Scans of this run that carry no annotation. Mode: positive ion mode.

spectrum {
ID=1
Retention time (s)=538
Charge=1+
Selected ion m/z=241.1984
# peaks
93.0373 : 100
75.0268 : 37
241.1980 : 24
116.0534 : 19
68.0564 : 8
55.0550 : 5
}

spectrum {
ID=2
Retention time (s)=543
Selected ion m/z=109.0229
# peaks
67.0549 : 100
68.0502 : 82
72.9379 : 54
90.9480 : 39
56.9502 : 30
86.0071 : 29
59.9992 : 29
63.0010 : 28
87.0046 : 27
}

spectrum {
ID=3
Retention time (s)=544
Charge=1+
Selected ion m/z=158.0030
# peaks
125.0028 : 100
97.0082 : 71
106.9924 : 43
148.0185 : 16
78.9976 : 14
130.0080 : 12
141.0185 : 8
120.0237 : 6
}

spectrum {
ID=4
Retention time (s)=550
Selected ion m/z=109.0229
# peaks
68.0501 : 100
67.0548 : 69
87.0045 : 45
54.0171 : 33
72.9376 : 32
}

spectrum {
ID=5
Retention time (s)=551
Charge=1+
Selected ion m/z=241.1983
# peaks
93.0372 : 100
75.0268 : 35
116.0529 : 25
241.1977 : 24
115.0578 : 6
200.2022 : 4
69.0707 : 4
}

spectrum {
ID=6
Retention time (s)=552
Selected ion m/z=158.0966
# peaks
158.0966 : 100
125.0028 : 55
97.0082 : 33
106.9924 : 23
148.0187 : 10
130.0080 : 6
120.0238 : 6
78.9979 : 6
141.0182 : 6
55.9352 : 3
67.8965 : 2
}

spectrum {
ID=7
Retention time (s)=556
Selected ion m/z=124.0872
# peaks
124.0873 : 100
112.0400 : 20
96.0450 : 16
87.0541 : 7
}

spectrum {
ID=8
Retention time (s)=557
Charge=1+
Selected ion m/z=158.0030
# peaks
125.0028 : 100
97.0082 : 67
106.9925 : 45
148.0187 : 20
130.0086 : 13
120.0240 : 12
78.9978 : 11
141.0184 : 9
158.0031 : 5
55.9352 : 4
}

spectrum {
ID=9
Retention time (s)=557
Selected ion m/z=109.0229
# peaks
67.0549 : 100
68.0502 : 96
72.9377 : 47
81.0707 : 46
70.9165 : 42
}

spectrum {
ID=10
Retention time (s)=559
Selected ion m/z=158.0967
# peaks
158.0966 : 100
125.0029 : 48
97.0082 : 34
106.9924 : 21
148.0187 : 10
141.0185 : 7
78.9977 : 7
130.0081 : 6
120.0239 : 4
55.9352 : 3
72.0453 : 2
}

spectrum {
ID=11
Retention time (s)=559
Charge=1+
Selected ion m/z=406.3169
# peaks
406.3167 : 100
171.0142 : 58
60.0817 : 47
155.0191 : 13
153.0031 : 8
194.0290 : 5
239.1503 : 3
259.0431 : 3
338.1561 : 3
}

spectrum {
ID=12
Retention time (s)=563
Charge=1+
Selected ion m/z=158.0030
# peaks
125.0028 : 100
97.0082 : 56
106.9925 : 35
148.0186 : 19
130.0079 : 14
78.9977 : 14
120.0243 : 10
55.9352 : 6
141.0183 : 5
}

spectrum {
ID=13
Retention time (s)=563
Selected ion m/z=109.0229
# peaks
68.0503 : 100
67.0550 : 84
72.9380 : 74
55.0101 : 42
81.0703 : 39
}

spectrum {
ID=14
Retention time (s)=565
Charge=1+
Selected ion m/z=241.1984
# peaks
93.0372 : 100
75.0268 : 37
241.1975 : 28
116.0532 : 20
200.2005 : 6
}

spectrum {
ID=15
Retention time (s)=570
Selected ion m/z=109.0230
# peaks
68.0503 : 100
72.9379 : 82
67.0548 : 74
81.0706 : 68
69.0496 : 57
}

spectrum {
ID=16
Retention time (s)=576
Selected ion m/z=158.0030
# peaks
125.0028 : 100
97.0082 : 72
106.9923 : 46
148.0186 : 21
78.9977 : 15
130.0080 : 14
120.0241 : 8
141.0183 : 7
55.9353 : 6
95.0862 : 4
}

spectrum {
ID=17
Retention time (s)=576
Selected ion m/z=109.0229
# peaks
68.0502 : 100
67.0550 : 90
72.9380 : 66
86.0071 : 45
}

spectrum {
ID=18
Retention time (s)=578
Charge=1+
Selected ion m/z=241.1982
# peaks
93.0373 : 100
75.0268 : 41
241.1983 : 33
116.0532 : 21
200.2007 : 5
}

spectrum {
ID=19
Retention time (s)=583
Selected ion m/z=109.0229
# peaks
67.0550 : 100
87.0050 : 84
68.0501 : 82
72.9380 : 79
82.0655 : 51
55.9355 : 45
71.9412 : 41
}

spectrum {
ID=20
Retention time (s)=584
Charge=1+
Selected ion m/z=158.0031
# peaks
125.0028 : 100
97.0082 : 70
106.9924 : 38
148.0185 : 20
130.0083 : 17
78.9977 : 13
120.0239 : 11
141.0182 : 10
55.9353 : 5
}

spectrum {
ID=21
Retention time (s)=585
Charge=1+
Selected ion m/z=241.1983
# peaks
93.0373 : 100
75.0268 : 37
241.1980 : 33
116.0529 : 22
115.0580 : 7
200.2015 : 5
57.0708 : 5
}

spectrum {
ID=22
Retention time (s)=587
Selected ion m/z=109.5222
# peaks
72.9380 : 100
68.8686 : 100
66.1335 : 54
56.1855 : 52
107.0287 : 47
57.3416 : 47
}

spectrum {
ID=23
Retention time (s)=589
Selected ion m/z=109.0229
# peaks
72.9378 : 100
68.0503 : 85
67.0551 : 77
87.0048 : 71
71.9408 : 45
54.0273 : 28
}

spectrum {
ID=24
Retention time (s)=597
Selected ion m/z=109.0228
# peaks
72.9379 : 100
67.0551 : 93
68.0502 : 69
76.9132 : 34
81.0704 : 32
}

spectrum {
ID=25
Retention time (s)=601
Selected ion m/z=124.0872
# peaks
124.0872 : 100
112.0396 : 15
87.9671 : 5
}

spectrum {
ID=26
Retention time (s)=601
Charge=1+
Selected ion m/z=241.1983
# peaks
93.0372 : 100
75.0268 : 39
241.1981 : 27
116.0529 : 22
115.0578 : 5
200.2011 : 4
}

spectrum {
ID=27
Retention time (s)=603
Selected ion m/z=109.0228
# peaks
68.0500 : 100
72.9379 : 96
67.0550 : 90
87.0047 : 58
69.0712 : 51
67.0585 : 35
70.9428 : 34
}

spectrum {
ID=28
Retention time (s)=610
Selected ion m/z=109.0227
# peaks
72.9381 : 100
67.0550 : 98
87.0047 : 90
68.0503 : 85
86.0069 : 63
66.0081 : 47
}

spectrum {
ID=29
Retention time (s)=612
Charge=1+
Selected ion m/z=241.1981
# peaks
93.0373 : 100
75.0268 : 40
241.1982 : 30
116.0531 : 28
115.0578 : 6
}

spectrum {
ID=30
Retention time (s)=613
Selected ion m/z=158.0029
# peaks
125.0028 : 100
97.0082 : 62
106.9924 : 37
148.0184 : 20
141.0184 : 14
78.9977 : 13
130.0082 : 12
120.0239 : 11
117.9595 : 6
55.9352 : 6
158.0035 : 6
76.9333 : 4
}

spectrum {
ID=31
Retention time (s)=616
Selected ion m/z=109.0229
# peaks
72.9379 : 100
87.0047 : 81
67.0549 : 77
68.0502 : 68
86.0067 : 40
71.9408 : 36
70.9424 : 35
63.0143 : 28
}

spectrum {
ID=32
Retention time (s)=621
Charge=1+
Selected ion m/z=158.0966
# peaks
158.0966 : 100
125.0028 : 45
97.0081 : 30
106.9925 : 20
148.0183 : 8
130.0081 : 8
78.9977 : 8
141.0187 : 6
55.9352 : 4
76.9338 : 3
120.0238 : 3
}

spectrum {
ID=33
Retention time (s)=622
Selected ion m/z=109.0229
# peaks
72.9379 : 100
67.0551 : 71
68.0503 : 68
87.0048 : 64
71.9410 : 36
54.0794 : 32
61.0164 : 30
}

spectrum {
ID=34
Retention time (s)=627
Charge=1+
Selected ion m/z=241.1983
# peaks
93.0373 : 100
75.0268 : 41
241.1980 : 30
200.2010 : 26
116.0530 : 22
115.0577 : 7
57.0708 : 7
88.0764 : 5
}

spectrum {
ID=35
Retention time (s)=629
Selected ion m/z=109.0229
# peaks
67.0549 : 100
68.0503 : 81
87.0044 : 56
81.0705 : 52
90.9484 : 49
54.9061 : 43
}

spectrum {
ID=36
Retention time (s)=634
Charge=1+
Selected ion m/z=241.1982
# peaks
93.0372 : 100
75.0268 : 38
241.1983 : 27
200.2011 : 26
116.0529 : 24
57.0707 : 5
115.0579 : 5
}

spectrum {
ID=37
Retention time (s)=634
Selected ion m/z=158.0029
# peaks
125.0027 : 100
97.0082 : 68
106.9924 : 43
148.0186 : 17
78.9978 : 14
120.0240 : 12
141.0181 : 10
130.0080 : 9
158.0034 : 5
55.9352 : 5
130.0660 : 4
}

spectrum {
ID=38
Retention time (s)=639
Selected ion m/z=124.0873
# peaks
124.0873 : 100
112.0396 : 13
96.0450 : 9
92.0208 : 4
}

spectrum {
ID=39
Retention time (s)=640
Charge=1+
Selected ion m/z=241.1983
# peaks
93.0373 : 100
75.0268 : 37
241.1982 : 32
116.0530 : 23
200.2006 : 18
115.0578 : 7
57.0707 : 5
}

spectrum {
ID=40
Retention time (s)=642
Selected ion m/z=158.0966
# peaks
158.0966 : 100
125.0028 : 38
97.0082 : 26
106.9924 : 16
148.0186 : 9
141.0184 : 9
78.9976 : 6
130.0081 : 5
55.9352 : 4
120.0241 : 4
117.9596 : 2
95.0858 : 2
}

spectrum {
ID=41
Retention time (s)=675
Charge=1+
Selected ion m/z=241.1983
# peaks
93.0373 : 100
241.1985 : 37
75.0269 : 36
116.0531 : 26
200.2010 : 11
115.0577 : 9
}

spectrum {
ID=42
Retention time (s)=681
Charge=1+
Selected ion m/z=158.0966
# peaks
158.0966 : 100
125.0028 : 29
97.0081 : 17
106.9924 : 11
141.0183 : 7
148.0183 : 7
78.9979 : 5
130.0082 : 4
120.0241 : 4
55.9353 : 3
117.9601 : 3
53.0394 : 2
76.9335 : 2
128.9517 : 1
113.0236 : 1
95.0495 : 1
102.0916 : 1
112.1120 : 1
61.8980 : 1
}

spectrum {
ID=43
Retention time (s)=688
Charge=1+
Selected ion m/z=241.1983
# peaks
93.0372 : 100
75.0268 : 39
241.1980 : 36
116.0530 : 26
200.2010 : 14
115.0578 : 6
55.0551 : 4
176.9604 : 4
62.9907 : 4
}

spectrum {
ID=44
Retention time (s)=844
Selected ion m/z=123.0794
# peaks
83.0610 : 100
81.0706 : 42
82.0531 : 25
87.0544 : 21
}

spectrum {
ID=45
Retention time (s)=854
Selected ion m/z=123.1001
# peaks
123.1001 : 100
83.0610 : 2
82.0534 : 1
81.0702 : 1
96.1061 : 1
}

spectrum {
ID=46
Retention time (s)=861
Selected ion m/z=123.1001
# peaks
123.1001 : 100
83.0609 : 2
82.0660 : 1
80.0581 : 1
81.0703 : 1
53.9302 : 1
}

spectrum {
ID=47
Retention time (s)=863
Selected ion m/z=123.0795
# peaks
83.0610 : 100
82.0534 : 64
79.0386 : 51
64.9818 : 48
}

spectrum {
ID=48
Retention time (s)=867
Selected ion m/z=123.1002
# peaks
123.1004 : 100
83.0612 : 2
82.0662 : 1
80.0583 : 1
78.9878 : 1
}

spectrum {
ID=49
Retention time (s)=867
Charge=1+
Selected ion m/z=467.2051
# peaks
467.2059 : 100
198.9651 : 34
62.9827 : 30
355.0817 : 12
242.9547 : 11
311.0902 : 10
69.0127 : 3
200.1881 : 2
}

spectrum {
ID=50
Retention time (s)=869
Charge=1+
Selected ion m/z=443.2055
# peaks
443.2060 : 100
142.9392 : 16
68.9902 : 7
285.1729 : 5
71.0861 : 4
84.0743 : 4
62.9167 : 4
}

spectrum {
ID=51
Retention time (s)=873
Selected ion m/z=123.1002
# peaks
123.1003 : 100
83.0612 : 2
82.0532 : 1
82.0658 : 1
108.0769 : 1
52.9829 : 1
}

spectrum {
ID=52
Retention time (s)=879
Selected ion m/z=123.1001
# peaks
123.1002 : 100
82.0533 : 15
83.0610 : 3
80.0583 : 1
}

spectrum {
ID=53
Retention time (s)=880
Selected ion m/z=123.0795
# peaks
83.0611 : 100
82.0531 : 78
82.0659 : 38
108.0769 : 34
}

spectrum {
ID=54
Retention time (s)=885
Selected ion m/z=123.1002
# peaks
123.1002 : 100
82.0533 : 14
83.0612 : 3
}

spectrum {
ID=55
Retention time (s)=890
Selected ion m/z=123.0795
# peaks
83.0610 : 100
73.9449 : 55
58.9426 : 49
}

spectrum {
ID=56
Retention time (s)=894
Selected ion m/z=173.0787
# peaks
173.0788 : 100
132.0811 : 27
90.9773 : 26
145.0976 : 16
100.1124 : 10
86.0975 : 10
118.0653 : 9
159.1054 : 8
61.9932 : 7
130.0652 : 7
63.0669 : 7
}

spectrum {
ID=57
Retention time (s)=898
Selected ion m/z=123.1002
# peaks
123.1002 : 100
82.0533 : 14
83.0612 : 3
}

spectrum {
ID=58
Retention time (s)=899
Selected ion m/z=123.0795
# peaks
83.0612 : 100
82.0534 : 91
82.0661 : 45
}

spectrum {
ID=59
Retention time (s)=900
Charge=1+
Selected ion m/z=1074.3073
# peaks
91.0580 : 100
114.0738 : 32
73.0476 : 26
299.0620 : 21
285.0099 : 20
167.0558 : 20
225.0437 : 18
359.0286 : 10
301.0648 : 9
283.0311 : 8
268.9785 : 8
371.1020 : 7
79.9079 : 7
744.4832 : 6
}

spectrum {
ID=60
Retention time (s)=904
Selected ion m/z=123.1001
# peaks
123.1004 : 100
83.0612 : 2
82.0532 : 1
82.0658 : 1
82.0741 : 1
80.0581 : 1
}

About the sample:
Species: Mus musculus
MS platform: Q Exactive
Preparation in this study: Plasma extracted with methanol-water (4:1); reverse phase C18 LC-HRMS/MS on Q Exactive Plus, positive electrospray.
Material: blood plasma
Strain: C57Bl/6j
Health: healthy
Treatment: antibiotics
Extract: methanol-water (4:1)
Method: C18 positive, Q Exactive Plus
Dataset: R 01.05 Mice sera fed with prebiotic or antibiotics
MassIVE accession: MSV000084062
